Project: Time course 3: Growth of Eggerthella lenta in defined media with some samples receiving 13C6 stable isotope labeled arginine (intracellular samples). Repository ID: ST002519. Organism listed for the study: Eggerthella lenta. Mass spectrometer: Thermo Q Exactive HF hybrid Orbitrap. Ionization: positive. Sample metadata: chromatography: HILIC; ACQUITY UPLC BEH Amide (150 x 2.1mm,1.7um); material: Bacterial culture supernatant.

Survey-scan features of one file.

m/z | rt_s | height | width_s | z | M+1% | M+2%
250.178 | 519 | 4.3e4 | 5 | - | - | -
198.194 | 519 | 4.1e4 | 6 | - | - | -
77.039 | 519 | 6.9e5 | 2 | 1 | 6 | -
196.159 | 519 | 1.7e5 | 56 | - | - | -
100.112 | 519 | 1.4e5 | 22 | - | - | -
182.056 | 519 | 8.5e4 | 2 | - | - | -
121.065 | 519 | 7.9e4 | 16 | - | - | -
217.098 | 519 | 7.0e4 | 32 | - | - | -
111.055 | 519 | 6.1e4 | 47 | - | - | -
277.039 | 519 | 4.5e4 | 3 | - | - | -
198.177 | 520 | 2.6e5 | 12 | - | - | -
136.062 | 520 | 2.0e5 | 12 | - | - | -
133.061 | 520 | 1.2e5 | 4 | - | - | -
105.070 | 520 | 1.0e5 | 33 | - | - | -
197.168 | 520 | 8.5e4 | 10 | - | - | -
494.812 | 520 | 8.1e4 | 5 | - | - | -
273.091 | 520 | 7.8e4 | 4 | - | - | -
214.052 | 520 | 7.0e4 | 10 | - | - | -
218.091 | 520 | 4.8e4 | 29 | - | - | -
231.146 | 520 | 4.3e4 | 4 | - | - | -
214.204 | 520 | 4.3e4 | 8 | - | - | -
196.218 | 520 | 4.3e4 | 4 | - | - | -
90.055 | 521 | 6.4e5 | 15 | - | - | -
214.145 | 521 | 2.7e5 | 8 | - | - | -
227.957 | 521 | 8.2e4 | 5 | - | - | -
214.046 | 521 | 5.7e4 | 5 | - | - | -
234.115 | 521 | 5.3e4 | 5 | - | - | -
195.122 | 521 | 4.8e4 | 4 | - | - | -
214.064 | 521 | 1.2e5 | 3 | - | - | -
170.118 | 521 | 4.4e4 | 30 | - | - | -
148.061 | 523 | 6.2e5 | 2 | - | - | -
215.105 | 523 | 9.4e4 | 2 | - | - | -
140.996 | 523 | 8.0e4 | 30 | - | - | -
198.196 | 523 | 6.8e4 | 6 | - | - | -
214.972 | 523 | 1.6e5 | 4 | - | - | -
213.213 | 523 | 1.4e5 | 14 | - | - | -
146.980 | 523 | 1.0e5 | 48 | - | - | -
196.183 | 523 | 8.5e4 | 8 | - | - | -
196.153 | 523 | 6.6e4 | 4 | - | - | -
126.055 | 523 | 5.0e4 | 5 | - | - | -
199.088 | 524 | 5.4e5 | 2 | - | - | -
405.118 | 524 | 1.4e5 | 2 | - | - | -
180.160 | 524 | 1.2e5 | 60 | - | - | -
210.059 | 525 | 1.8e5 | 31 | - | - | -
107.070 | 525 | 9.5e4 | 31 | - | - | -
175.444 | 526 | 6.6e5 | 3 | - | - | -
142.050 | 526 | 5.2e5 | 4 | - | - | -
142.004 | 526 | 2.3e5 | 84 | - | - | -
98.060 | 527 | 5.7e5 | 4 | - | - | -
87.798 | 527 | 4.9e5 | 3 | - | - | -
159.641 | 527 | 4.1e5 | 3 | - | - | -
158.513 | 527 | 4.0e5 | 5 | - | - | -
74.024 | 527 | 4.0e5 | 3 | - | - | -
87.800 | 527 | 3.9e5 | 4 | - | - | -
96.044 | 527 | 3.8e5 | 4 | - | - | -
102.079 | 527 | 2.3e5 | 4 | - | - | -
101.079 | 527 | 1.3e5 | 111 | - | - | -
68.050 | 527 | 1.2e5 | 8 | - | - | -
131.082 | 527 | 4.5e5 | 4 | - | - | -
131.106 | 527 | 3.6e5 | 4 | - | - | -
71.069 | 527 | 3.2e5 | 5 | - | - | -
84.044 | 527 | 1.9e5 | 5 | - | - | -
271.049 | 527 | 1.7e5 | 6 | - | - | -
95.060 | 527 | 1.5e5 | 11 | - | - | -
275.020 | 528 | 1.1e5 | 3 | - | - | -
116.084 | 528 | 1.1e5 | 2 | - | - | -
85.076 | 529 | 4.5e5 | 6 | - | - | -
214.069 | 529 | 2.9e5 | 6 | - | - | -
92.037 | 529 | 1.4e5 | 4 | - | - | -
176.012 | 529 | 7.1e4 | 4 | - | - | -
203.139 | 530 | 5.0e5 | 4 | - | - | -
214.975 | 530 | 1.4e5 | 4 | - | - | -
213.209 | 530 | 1.2e5 | 7 | - | - | -
159.041 | 530 | 1.5e5 | 3 | - | - | -
99.092 | 530 | 4.2e4 | 5 | - | - | -
74.060 | 531 | 2.3e5 | 16 | - | - | -
111.055 | 531 | 1.7e5 | 7 | - | - | -
131.129 | 531 | 8.5e4 | 3 | - | - | -
73.084 | 531 | 7.5e4 | 5 | - | - | -
89.060 | 531 | 5.8e4 | 5 | - | - | -
169.097 | 531 | 4.4e5 | 19 | - | - | -
214.109 | 531 | 3.6e5 | 5 | - | - | -
196.181 | 531 | 1.8e5 | 5 | - | - | -
128.082 | 531 | 9.5e4 | 5 | - | - | -
217.098 | 531 | 8.3e4 | 35 | - | - | -
219.048 | 531 | 6.8e4 | 33 | - | - | -
200.074 | 531 | 6.0e4 | 3 | - | - | -
562.343 | 531 | 5.2e4 | 9 | - | - | -
142.001 | 531 | 5.1e4 | 25 | - | - | -
249.102 | 531 | 4.8e4 | 3 | - | - | -
223.988 | 531 | 4.3e4 | 2 | - | - | -
87.092 | 532 | 1.9e5 | 36 | - | - | -
580.214 | 532 | 1.5e5 | 5 | - | - | -
362.149 | 532 | 9.4e4 | 3 | - | - | -
602.195 | 532 | 8.8e4 | 4 | - | - | -
228.105 | 532 | 7.9e4 | 37 | - | - | -
195.123 | 532 | 4.2e4 | 7 | - | - | -
405.118 | 532 | 2.5e5 | 8 | 1 | 20 | -
233.107 | 532 | 1.3e5 | 5 | - | - | -
152.071 | 532 | 1.2e5 | 9 | - | - | -
404.110 | 532 | 1.0e5 | 11 | - | - | -
601.188 | 532 | 6.6e4 | 7 | - | - | -
98.071 | 532 | 5.5e4 | 31 | - | - | -
150.113 | 532 | 5.4e4 | 9 | - | - | -
200.164 | 532 | 5.3e4 | 4 | - | - | -
103.054 | 532 | 4.6e4 | 32 | - | - | -
214.972 | 533 | 1.7e5 | 6 | - | - | -
278.081 | 533 | 8.5e4 | 8 | - | - | -
218.125 | 533 | 8.4e4 | 9 | - | - | -
119.086 | 533 | 7.7e4 | 5 | - | - | -
197.167 | 533 | 7.2e4 | 4 | - | - | -
159.027 | 533 | 5.6e4 | 24 | - | - | -
176.125 | 533 | 5.1e4 | 4 | - | - | -
232.113 | 533 | 5.1e4 | 8 | - | - | -
196.161 | 534 | 1.7e5 | 11 | - | - | -
214.150 | 534 | 1.7e5 | 8 | - | - | -
244.140 | 535 | 4.7e4 | 10 | - | - | -
199.082 | 535 | 1.2e5 | 15 | - | - | -
198.177 | 536 | 2.1e5 | 11 | - | - | -
395.163 | 536 | 1.1e5 | 10 | - | - | -
209.092 | 536 | 5.4e4 | 12 | - | - | -
196.118 | 536 | 4.3e4 | 4 | - | - | -
181.058 | 536 | 4.2e4 | 5 | - | - | -
271.049 | 536 | 1.3e5 | 17 | - | - | -
230.022 | 536 | 5.6e4 | 14 | - | - | -
129.102 | 536 | 5.2e4 | 35 | - | - | -
238.068 | 536 | 4.8e4 | 4 | - | - | -
95.049 | 537 | 2.9e5 | 33 | - | - | -
174.128 | 537 | 6.8e4 | 24 | - | - | -
172.072 | 537 | 6.7e4 | 4 | - | - | -
114.128 | 537 | 4.7e4 | 7 | - | - | -
106.086 | 538 | 9.2e4 | 25 | - | - | -
259.148 | 538 | 7.9e4 | 24 | - | - | -
196.159 | 539 | 2.0e5 | 14 | - | - | -
103.123 | 539 | 1.4e5 | 4 | - | - | -
196.184 | 539 | 8.0e4 | 25 | - | - | -
427.100 | 539 | 6.2e4 | 14 | - | - | -
217.082 | 539 | 4.3e4 | 20 | - | - | -
77.039 | 539 | 7.3e5 | 5 | 1 | 7 | -
299.019 | 539 | 2.1e5 | 10 | - | - | -
196.179 | 539 | 1.9e5 | 25 | - | - | -
215.109 | 539 | 5.2e4 | 9 | - | - | -
61.040 | 540 | 2.2e5 | 2 | - | - | -
168.077 | 540 | 1.0e5 | 12 | - | - | -
197.168 | 540 | 8.3e4 | 12 | - | - | -
172.153 | 540 | 6.7e4 | 35 | - | - | -
60.045 | 540 | 3.6e5 | 5 | - | - | -
176.096 | 540 | 1.1e5 | 4 | - | - | -
214.050 | 540 | 6.9e4 | 6 | - | - | -
197.103 | 541 | 2.6e5 | 4 | - | - | -
106.050 | 542 | 2.5e5 | 11 | - | - | -
189.135 | 542 | 1.7e5 | 3 | - | - | -
90.055 | 542 | 4.6e5 | 6 | - | - | -
74.060 | 542 | 1.8e5 | 5 | - | - | -
283.042 | 542 | 1.6e5 | 3 | - | - | -
176.112 | 542 | 1.3e5 | 7 | - | - | -
122.081 | 542 | 9.5e4 | 21 | - | - | -
313.144 | 542 | 6.4e4 | 35 | - | - | -
198.195 | 542 | 6.3e4 | 19 | - | - | -
259.140 | 542 | 4.2e4 | 3 | - | - | -
214.034 | 543 | 3.5e5 | 16 | 1 | 15 | -
95.049 | 543 | 3.0e5 | 8 | - | - | -
269.172 | 543 | 2.5e5 | 3 | - | - | -
287.183 | 543 | 7.0e4 | 6 | - | - | -
152.047 | 543 | 6.9e4 | 36 | - | - | -
371.058 | 543 | 6.1e4 | 3 | - | - | -
196.118 | 543 | 5.7e4 | 4 | - | - | -
250.178 | 543 | 4.5e4 | 12 | - | - | -
176.144 | 543 | 4.2e4 | 7 | - | - | -
101.107 | 543 | 4.1e4 | 17 | - | - | -
216.146 | 543 | 2.5e5 | 4 | - | - | -
125.071 | 543 | 8.5e4 | 17 | - | - | -
214.053 | 544 | 6.4e4 | 16 | - | - | -
198.177 | 545 | 2.4e5 | 7 | - | - | -
196.153 | 545 | 7.4e4 | 17 | - | - | -
223.988 | 545 | 6.5e4 | 18 | - | - | -
138.996 | 545 | 4.3e4 | 4 | - | - | -
223.166 | 545 | 2.5e5 | 4 | - | - | -
220.067 | 545 | 2.4e5 | 16 | - | - | -
231.111 | 545 | 1.2e5 | 8 | - | - | -
214.123 | 545 | 1.2e5 | 4 | - | - | -
274.187 | 545 | 7.3e4 | 3 | - | - | -
231.103 | 545 | 6.9e4 | 12 | - | - | -
213.974 | 545 | 4.9e4 | 29 | - | - | -
77.039 | 546 | 7.1e5 | 9 | - | - | -
298.010 | 546 | 7.2e4 | 16 | - | - | -
64.016 | 546 | 4.8e4 | 13 | - | - | -
125.071 | 547 | 9.5e4 | 19 | - | - | -
159.969 | 547 | 8.6e4 | 20 | - | - | -
374.045 | 548 | 1.5e5 | 4 | - | - | -
232.114 | 548 | 5.0e4 | 3 | - | - | -
121.065 | 549 | 7.7e4 | 24 | - | - | -
196.221 | 549 | 5.8e4 | 17 | - | - | -
584.358 | 549 | 4.7e4 | 30 | - | - | -
214.074 | 549 | 5.3e5 | 11 | 1 | 9 | -
188.140 | 549 | 3.0e5 | 4 | - | - | -
198.177 | 549 | 2.3e5 | 20 | - | - | -
130.159 | 549 | 6.6e4 | 24 | - | - | -
196.187 | 549 | 5.6e4 | 11 | - | - | -
200.074 | 549 | 5.0e4 | 17 | - | - | -
